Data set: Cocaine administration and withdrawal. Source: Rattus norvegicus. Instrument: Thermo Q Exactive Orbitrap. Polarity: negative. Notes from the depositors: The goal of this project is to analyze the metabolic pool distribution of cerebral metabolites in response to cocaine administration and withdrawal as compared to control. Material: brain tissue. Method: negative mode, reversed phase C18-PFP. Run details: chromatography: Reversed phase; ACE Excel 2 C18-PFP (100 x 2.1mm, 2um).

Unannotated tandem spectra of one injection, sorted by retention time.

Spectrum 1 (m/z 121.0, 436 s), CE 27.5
m/z;relative abundance
120.9;100
76.9;5

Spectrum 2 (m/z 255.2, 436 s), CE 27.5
m/z;relative abundance
254.9;25
246.7;15
237.9;3
236.8;100
233.0;6
231.9;2
211.1;10
151.2;2

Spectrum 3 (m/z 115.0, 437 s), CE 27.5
m/z;relative abundance
114.9;100
97.0;1
70.8;1

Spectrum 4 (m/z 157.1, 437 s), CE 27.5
m/z;relative abundance
157.0;100
139.0;4
129.0;1
128.0;1
125.0;1
115.0;1
112.9;10
112.0;1
111.0;1
101.0;1
98.9;1

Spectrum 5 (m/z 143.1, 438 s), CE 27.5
m/z;relative abundance
143.1;100
125.1;7
114.9;1
100.1;1
99.1;5
98.0;1
86.1;1

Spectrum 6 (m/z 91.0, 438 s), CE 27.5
m/z;relative abundance
90.9;100
89.0;4
71.0;8
59.0;4

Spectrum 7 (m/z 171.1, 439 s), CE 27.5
m/z;relative abundance
171.1;100
154.3;3
153.1;13
152.1;3
143.2;1
126.9;36
124.9;3
114.9;2
109.0;2
105.9;1
101.1;1
97.0;1
95.1;1
69.1;1
59.0;1

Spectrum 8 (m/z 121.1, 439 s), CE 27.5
m/z;relative abundance
120.9;100
92.9;1
77.0;4

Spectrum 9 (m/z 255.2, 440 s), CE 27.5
m/z;relative abundance
255.1;27
247.0;10
246.2;24
244.7;3
237.9;8
237.0;100
235.9;25
211.0;13
196.8;4
192.6;3
169.1;2

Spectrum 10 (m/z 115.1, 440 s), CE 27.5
m/z;relative abundance
114.9;100
97.0;1
70.9;1
58.9;1

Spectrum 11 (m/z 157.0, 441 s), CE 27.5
m/z;relative abundance
157.0;100
138.9;9
128.8;1
115.0;2
113.0;8
112.0;1
110.9;1
98.7;1
87.1;1

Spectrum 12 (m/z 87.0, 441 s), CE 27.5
m/z;relative abundance
86.9;100

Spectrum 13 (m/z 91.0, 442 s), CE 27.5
m/z;relative abundance
90.9;100
88.9;5
71.0;5
58.9;3

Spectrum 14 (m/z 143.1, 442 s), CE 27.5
m/z;relative abundance
143.0;100
125.0;5
115.1;1
112.9;1
98.9;6
71.0;1

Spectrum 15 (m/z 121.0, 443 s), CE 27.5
m/z;relative abundance
120.9;100
93.2;1
76.9;3

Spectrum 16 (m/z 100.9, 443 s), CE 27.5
m/z;relative abundance
100.9;100
72.9;1

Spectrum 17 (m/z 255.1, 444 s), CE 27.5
m/z;relative abundance
255.1;41
246.1;19
245.4;9
236.8;100
235.8;10
232.9;2
227.9;8
227.1;3
226.3;6
225.2;12
222.1;6
211.3;5
210.2;3
209.2;2
192.2;2
183.1;14

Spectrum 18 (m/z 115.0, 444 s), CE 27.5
m/z;relative abundance
115.0;100
97.0;1

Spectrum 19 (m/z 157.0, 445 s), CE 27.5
m/z;relative abundance
157.0;100
139.1;8
138.1;3
128.9;1
112.9;7
112.1;1
101.1;1
70.8;1

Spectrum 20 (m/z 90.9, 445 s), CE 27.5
m/z;relative abundance
91.0;100
88.9;2
71.0;8
59.0;6

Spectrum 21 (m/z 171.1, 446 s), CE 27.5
m/z;relative abundance
171.2;100
153.1;25
152.2;2
143.2;2
141.8;5
141.0;4
139.3;4
128.9;2
128.0;3
127.0;36
126.1;6
125.1;8
124.2;2
98.9;3
97.0;2
87.0;1
83.0;2
59.0;2

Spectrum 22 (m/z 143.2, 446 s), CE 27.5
m/z;relative abundance
143.0;100
125.1;5
114.9;1
113.0;1
99.0;5

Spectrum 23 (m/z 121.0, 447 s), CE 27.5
m/z;relative abundance
120.9;100
77.0;4

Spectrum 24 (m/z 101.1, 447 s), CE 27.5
m/z;relative abundance
100.9;100
73.0;1
57.0;1

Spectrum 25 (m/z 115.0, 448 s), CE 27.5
m/z;relative abundance
115.0;100
97.0;1
59.0;1

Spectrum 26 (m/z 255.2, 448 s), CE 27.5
m/z;relative abundance
255.4;21
246.6;48
245.8;20
238.1;22
237.0;100
236.1;58
233.8;9
233.2;19
231.8;2
229.1;2
220.0;3
210.9;30
209.2;2
193.1;6
183.1;6
121.0;3

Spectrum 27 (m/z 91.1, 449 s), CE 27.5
m/z;relative abundance
91.0;100
88.9;5
71.0;4
58.9;3

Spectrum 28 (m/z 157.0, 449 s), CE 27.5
m/z;relative abundance
157.1;100
139.1;4
138.2;2
114.0;1
113.0;5
96.9;1
86.9;1

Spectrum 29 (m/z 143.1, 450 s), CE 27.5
m/z;relative abundance
143.0;100
124.9;7
124.0;1
99.9;1
98.9;5
81.0;1
